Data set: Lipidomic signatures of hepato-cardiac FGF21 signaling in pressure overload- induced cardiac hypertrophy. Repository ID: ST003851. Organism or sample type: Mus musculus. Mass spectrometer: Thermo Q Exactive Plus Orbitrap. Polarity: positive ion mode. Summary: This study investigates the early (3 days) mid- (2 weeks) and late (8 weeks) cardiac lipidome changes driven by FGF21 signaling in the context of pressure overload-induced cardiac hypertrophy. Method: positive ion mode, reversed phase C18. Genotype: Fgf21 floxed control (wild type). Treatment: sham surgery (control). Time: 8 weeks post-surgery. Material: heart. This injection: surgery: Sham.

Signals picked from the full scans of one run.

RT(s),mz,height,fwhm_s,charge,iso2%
15,331.2493,3.5e5,11,-,-
17,285.3345,3.5e5,19,-,-
17,283.2380,3.3e5,15,-,-
19,193.1531,2.9e5,11,-,-
23,265.2102,4.5e5,8,-,-
36,292.2635,1.7e6,5,-,-
38,396.2665,2.1e6,8,-,-
38,226.2166,9.3e5,7,-,-
39,392.3522,2.0e6,16,-,-
39,316.2848,2.0e6,7,-,-
39,170.0664,1.9e6,7,-,-
39,212.1758,1.8e6,7,-,-
39,151.0354,1.5e6,7,-,-
39,260.2121,1.4e6,20,-,-
39,278.2337,1.2e6,9,-,-
39,193.1701,1.2e6,20,-,-
39,201.1599,1.1e6,20,-,-
39,250.2026,1.0e6,9,-,-
39,186.1239,9.7e5,9,-,-
39,252.1707,9.7e5,7,-,-
39,209.1286,9.7e5,20,-,-
39,240.1707,7.7e5,20,-,-
39,253.1546,7.4e5,20,-,-
39,249.1711,7.4e5,20,-,-
39,167.1262,5.9e5,9,-,-
41,292.2131,1.7e6,20,-,-
41,270.2429,1.6e6,7,-,-
41,272.2221,1.4e6,14,-,-
41,247.2000,1.2e6,9,-,-
41,262.1915,1.2e6,20,-,-
41,266.2340,1.1e6,9,-,-
41,196.1446,1.1e6,20,-,-
41,221.1758,1.1e6,12,-,-
41,234.1602,1.1e6,9,-,-
41,212.1840,1.0e6,20,-,-
41,264.2184,9.9e5,20,-,-
41,253.2023,9.2e5,20,-,-
41,177.1024,8.5e5,7,-,-
41,194.1290,8.3e5,20,-,-
41,235.1442,7.4e5,7,-,-
41,166.1340,7.3e5,7,-,-
41,181.1701,6.6e5,7,-,-
43,220.1445,9.8e5,20,-,-
43,528.4111,7.5e5,7,-,-
44,290.2846,2.4e6,15,-,-
44,226.1914,9.1e5,18,-,-
44,244.1810,5.3e5,20,-,-
46,384.2842,1.9e6,16,-,-
46,191.1391,8.1e5,16,-,-
46,280.2019,7.2e5,18,-,-
46,265.1910,6.5e5,16,-,-
46,194.1177,4.5e5,15,-,-
50,670.5884,2.1e6,9,-,-
52,217.1335,6.1e5,13,-,-
56,302.2690,2.1e6,11,-,-
57,177.1235,1.1e6,30,-,-
59,332.2603,2.1e6,9,-,-
67,157.1700,5.2e5,13,-,-
69,398.3263,1.5e6,11,-,-
69,746.5630,8.4e5,17,-,-
69,280.2133,5.8e5,11,-,-
69,258.1814,4.8e5,13,-,-
71,187.1231,3.7e5,13,-,-
72,184.0735,1.2e6,8,-,-
72,175.1313,5.3e5,13,-,-
74,227.1391,5.3e5,11,-,-
74,173.1287,5.1e5,13,-,-
76,228.2323,1.1e6,19,-,-
76,308.2330,6.3e5,11,-,-
76,254.2227,5.9e5,13,-,-
76,211.1918,5.4e5,11,-,-
76,278.1863,5.2e5,11,-,-
76,296.1969,4.9e5,13,-,-
76,261.1234,4.5e5,11,-,-
76,161.1156,4.1e5,11,-,-
76,163.0868,3.7e5,29,-,-
76,281.1861,3.5e5,11,-,-
78,658.5108,1.8e6,19,-,-
78,790.5889,1.4e6,7,-,-
78,702.5366,1.2e6,15,-,-
80,352.3207,7.1e5,8,-,-
82,261.2425,5.3e5,259,-,-
84,271.1652,4.4e5,17,-,-
86,162.1125,5.0e5,23,-,-
88,549.5111,7.0e5,10,-,-
90,235.1917,1.6e6,17,-,-
91,228.1787,4.5e5,12,-,-
91,193.0974,3.3e5,15,-,-
93,438.3793,2.1e6,10,-,-
93,268.2635,6.6e5,10,-,-
93,249.1792,4.0e5,23,-,-
97,243.1857,3.7e5,33,-,-
99,178.1076,3.6e5,63,-,-
103,235.1918,1.8e6,10,-,-
105,228.2323,9.9e5,6,-,-
105,202.1803,3.9e5,25,-,-
107,294.1813,4.0e5,19,-,-
109,162.1114,4.9e5,63,-,-
109,252.1817,4.4e5,52,-,-
109,187.1232,4.1e5,33,-,-
